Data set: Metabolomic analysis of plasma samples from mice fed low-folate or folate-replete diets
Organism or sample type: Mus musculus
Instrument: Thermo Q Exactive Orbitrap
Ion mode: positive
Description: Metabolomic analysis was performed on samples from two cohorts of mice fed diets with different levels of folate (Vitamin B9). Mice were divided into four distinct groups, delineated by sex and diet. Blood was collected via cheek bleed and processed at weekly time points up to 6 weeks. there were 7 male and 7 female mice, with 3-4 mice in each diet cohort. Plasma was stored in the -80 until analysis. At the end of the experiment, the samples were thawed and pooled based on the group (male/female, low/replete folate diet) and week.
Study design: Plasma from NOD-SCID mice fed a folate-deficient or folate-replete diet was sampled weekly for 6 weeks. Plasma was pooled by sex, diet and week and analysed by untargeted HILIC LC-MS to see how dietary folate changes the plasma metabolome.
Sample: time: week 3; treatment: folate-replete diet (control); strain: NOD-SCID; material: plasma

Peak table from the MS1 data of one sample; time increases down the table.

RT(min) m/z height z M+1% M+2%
12.23 616.176 1.2e5 - - -
12.25 164.920 3.9e5 - - -
12.25 782.567 1.6e5 - - -
12.25 806.566 1.4e5 - - -
12.25 781.098 1.3e5 - - -
12.25 212.112 9.9e4 - - -
12.25 384.221 9.5e4 - - -
12.27 262.888 5.0e5 - - -
12.27 813.682 4.9e5 - - -
12.27 382.836 1.3e5 - - -
12.29 142.939 7.0e5 - - -
12.29 278.861 1.3e5 - - -
12.31 212.081 1.8e5 - - -
12.31 370.097 1.3e5 - - -
12.33 176.961 3.9e5 - - -
12.33 137.983 3.6e5 - - -
12.33 123.964 1.3e5 - - -
12.35 276.196 4.4e5 1 27 -
12.35 133.028 3.1e5 - - -
12.35 220.916 2.3e5 - - -
12.35 252.977 2.0e5 - - -
12.37 168.069 4.2e5 - - -
12.37 290.072 3.3e5 - - -
12.37 248.021 2.7e5 - - -
12.37 206.140 1.0e5 - - -
12.37 226.180 9.7e4 - - -
12.39 212.087 6.2e5 - - -
12.39 212.015 2.1e5 - - -
12.41 787.664 1.4e5 - - -
12.41 199.169 8.3e4 - - -
12.43 814.686 3.2e5 - - -
12.43 812.613 2.4e5 - - -
12.43 147.029 1.8e5 - - -
12.45 210.061 9.2e5 - - -
12.45 193.034 3.6e5 - - -
12.45 212.012 2.2e5 - - -
12.45 312.971 1.9e5 - - -
12.45 129.018 1.6e5 - - -
12.45 139.003 1.4e5 - - -
12.45 105.954 1.1e5 - - -
